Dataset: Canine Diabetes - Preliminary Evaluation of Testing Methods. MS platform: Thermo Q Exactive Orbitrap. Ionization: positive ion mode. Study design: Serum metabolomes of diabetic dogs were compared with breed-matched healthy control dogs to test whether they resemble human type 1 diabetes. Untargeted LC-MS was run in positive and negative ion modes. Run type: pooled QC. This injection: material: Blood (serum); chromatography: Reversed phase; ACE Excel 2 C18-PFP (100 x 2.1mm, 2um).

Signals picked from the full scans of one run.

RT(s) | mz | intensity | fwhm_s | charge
36 | 116.0525 | 2.6e5 | 29 | -
36 | 151.9939 | 2.5e5 | 3 | -
36 | 146.5078 | 2.5e5 | 3 | -
37 | 218.9830 | 2.1e6 | 3 | -
37 | 111.0390 | 1.8e6 | 3 | -
37 | 114.9875 | 1.6e6 | 3 | -
37 | 97.0284 | 1.3e6 | 4 | -
37 | 79.5195 | 1.1e6 | 3 | -
37 | 97.9912 | 9.9e5 | 3 | -
37 | 102.5354 | 9.0e5 | 3 | -
37 | 147.9893 | 7.0e5 | 3 | -
37 | 97.5336 | 6.7e5 | 3 | -
37 | 101.5275 | 6.6e5 | 4 | -
37 | 164.0400 | 6.4e5 | 3 | -
37 | 88.5248 | 5.8e5 | 3 | -
37 | 140.0015 | 3.3e5 | 3 | -
37 | 241.9988 | 2.0e6 | 3 | 1
37 | 257.9763 | 1.8e6 | 3 | 1
37 | 129.9787 | 1.2e6 | 3 | -
37 | 190.0018 | 7.8e5 | 3 | -
37 | 219.9840 | 6.1e5 | 2 | -
37 | 71.0291 | 5.5e5 | 3 | -
37 | 223.9882 | 4.8e5 | 3 | -
37 | 106.9630 | 4.4e5 | 3 | -
37 | 147.5157 | 3.4e5 | 3 | -
37 | 275.9871 | 3.0e5 | 3 | -
37 | 265.0147 | 2.7e5 | 3 | -
37 | 163.0024 | 2.7e5 | 3 | -
37 | 88.5208 | 2.5e5 | 3 | -
37 | 239.9658 | 2.1e6 | 3 | 1
37 | 232.9275 | 1.8e6 | 3 | 1
37 | 214.9169 | 1.7e6 | 3 | -
37 | 234.9605 | 1.4e6 | 3 | 1
37 | 255.9435 | 1.1e6 | 3 | -
37 | 198.9394 | 5.7e5 | 3 | -
37 | 273.9542 | 5.6e5 | 3 | -
37 | 200.9723 | 4.6e5 | 3 | -
37 | 152.0092 | 3.0e5 | 3 | -
37 | 116.0705 | 1.4e6 | 2 | -
37 | 130.0860 | 6.0e5 | 2 | -
